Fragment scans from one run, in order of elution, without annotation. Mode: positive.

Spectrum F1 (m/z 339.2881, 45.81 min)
339.287;100
314.335;20
337.261;18
136.114;16
307.146;16
336.219;16
337.102;15
135.004;15
337.763;14
197.093;14

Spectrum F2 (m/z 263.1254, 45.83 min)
263.122;100
261.129;86
144.094;26
249.132;26
261.182;24
250.150;17
96.012;16
260.832;8

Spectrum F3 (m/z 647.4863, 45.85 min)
647.479;100
645.486;46
628.605;35
509.452;31
282.270;21
644.487;20
516.441;16
645.415;16
95.085;15
309.258;15

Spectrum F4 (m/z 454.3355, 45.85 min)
437.202;100
452.393;75
353.211;62
413.349;50
310.225;48
326.256;48
368.214;47
124.938;46
269.183;44
277.815;43

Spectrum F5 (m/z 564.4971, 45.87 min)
564.493;100
562.429;74
561.409;73
562.371;54
544.689;29
562.872;28
137.060;28
528.531;27
529.304;25
143.082;23

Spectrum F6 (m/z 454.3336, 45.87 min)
454.331;100
437.210;77
374.737;58
413.247;58
237.196;55
135.119;51
322.211;47
107.083;45
353.245;45
452.361;45

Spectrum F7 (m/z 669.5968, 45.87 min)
599.425;100
621.415;40
601.428;40
669.592;39
600.429;30
667.432;25
667.507;24
666.484;22
666.446;21
226.943;20

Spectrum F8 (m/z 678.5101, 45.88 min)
663.466;100
495.264;73
537.490;64
675.511;56
678.504;54
676.516;47
675.485;38
676.483;36
496.274;36
664.468;32

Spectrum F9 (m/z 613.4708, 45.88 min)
613.462;100
611.471;47
437.211;40
215.148;33
168.056;27
383.331;27
611.336;26
318.208;24
147.949;24
235.130;23

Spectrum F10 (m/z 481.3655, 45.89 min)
481.359;100
462.461;49
479.230;46
384.274;37
337.796;36
479.397;36
466.388;35
462.540;34
306.795;34
415.230;34

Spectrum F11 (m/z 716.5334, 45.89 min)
714.545;100
184.074;49
557.532;47
575.484;47
575.524;41
529.148;40
576.507;40
111.118;39
266.289;39
556.537;39

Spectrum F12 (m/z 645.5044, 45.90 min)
643.501;100
628.601;83
363.255;69
581.263;59
509.449;52
642.502;48
643.589;47
630.605;46
249.158;41
292.855;41

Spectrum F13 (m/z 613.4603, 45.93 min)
335.214;100
613.466;96
611.455;88
518.323;55
610.730;54
610.479;53
611.499;50
335.265;49
275.157;48
216.144;47

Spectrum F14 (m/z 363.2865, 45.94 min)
226.954;100
363.288;72
226.225;47
191.143;38
361.243;37
176.147;34
319.148;34
332.293;34
361.299;33
128.835;32

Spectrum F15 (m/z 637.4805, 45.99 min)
637.477;100
635.142;93
634.154;75
635.536;58
599.420;55
244.235;52
634.468;51
511.334;48
573.165;47
634.510;44

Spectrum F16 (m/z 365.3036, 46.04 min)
365.303;100
363.288;65
227.146;38
249.880;35
243.093;29
226.949;27
363.210;26
284.302;23
291.919;21
202.085;20

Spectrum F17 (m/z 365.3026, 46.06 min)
365.300;100
363.281;41
172.987;18
363.240;18
226.956;17
263.717;17
236.079;16
125.071;14
256.801;14
363.206;13

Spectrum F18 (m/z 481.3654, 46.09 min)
481.365;100
479.350;55
354.209;53
147.072;44
239.172;40
478.459;40
439.210;38
200.095;37
288.745;35
453.366;34

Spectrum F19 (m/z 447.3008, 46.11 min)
447.300;100
381.302;97
202.128;59
275.157;57
430.251;57
333.229;53
389.219;53
245.165;52
348.225;52
230.141;47

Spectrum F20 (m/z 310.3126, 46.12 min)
310.310;100
293.291;38
275.276;34
163.144;29
294.197;28
221.861;27
256.181;26
114.091;25
239.234;25
308.326;21

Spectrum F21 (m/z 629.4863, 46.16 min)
627.499;100
216.152;29
564.547;27
264.189;26
564.507;26
610.473;24
597.856;22
626.064;22
147.072;21
589.395;21

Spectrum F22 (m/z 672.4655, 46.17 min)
672.458;100
669.597;89
670.463;85
393.261;73
669.504;66
670.509;62
670.591;47
670.446;44
424.773;34
669.490;34

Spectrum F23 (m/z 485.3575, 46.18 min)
485.354;100
482.379;61
483.287;49
483.344;46
258.177;43
220.091;41
238.954;39
215.130;36
482.306;36
307.289;35

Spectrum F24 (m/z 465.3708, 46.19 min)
465.367;100
463.344;80
463.292;54
165.087;50
463.276;48
228.139;45
463.819;44
162.993;43
234.151;42
173.123;41

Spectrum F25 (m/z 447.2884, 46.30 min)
447.287;100
188.047;34
381.284;15
382.774;10
379.269;9
382.409;9
127.100;9
445.427;9
217.139;8
407.334;8

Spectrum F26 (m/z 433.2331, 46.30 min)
433.234;100
226.951;77
431.362;25
365.302;20
431.207;20
430.757;19
373.299;16
158.964;15
278.209;15
311.125;15

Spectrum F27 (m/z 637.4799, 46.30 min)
637.477;100
635.461;65
635.537;60
362.926;57
599.426;34
448.303;30
190.159;25
292.205;25
616.069;25
175.130;23

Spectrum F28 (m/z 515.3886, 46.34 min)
515.389;100
513.415;28
218.168;24
447.297;23
398.668;22
451.343;22
480.330;20
513.185;20
203.135;19
120.964;18

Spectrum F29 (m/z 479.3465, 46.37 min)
477.332;100
413.339;62
479.351;56
259.187;55
124.946;53
462.464;51
159.002;40
226.126;37
408.221;37
476.408;37

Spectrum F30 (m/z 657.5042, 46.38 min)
655.492;100
657.504;83
655.548;49
471.546;44
654.394;43
226.956;43
485.438;41
238.143;39
306.098;38
371.794;38

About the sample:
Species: Mus musculus
Instrument: maXis
Study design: Mass spectrometry of mouse samples from a maternal immune stimulation model of autism. Samples cover feces, intestine, cecum, brain and serum, plus plant feed and control runs.
Material: feces
Study: Autism MIA mouse model 20140808
Keywords: proteomics
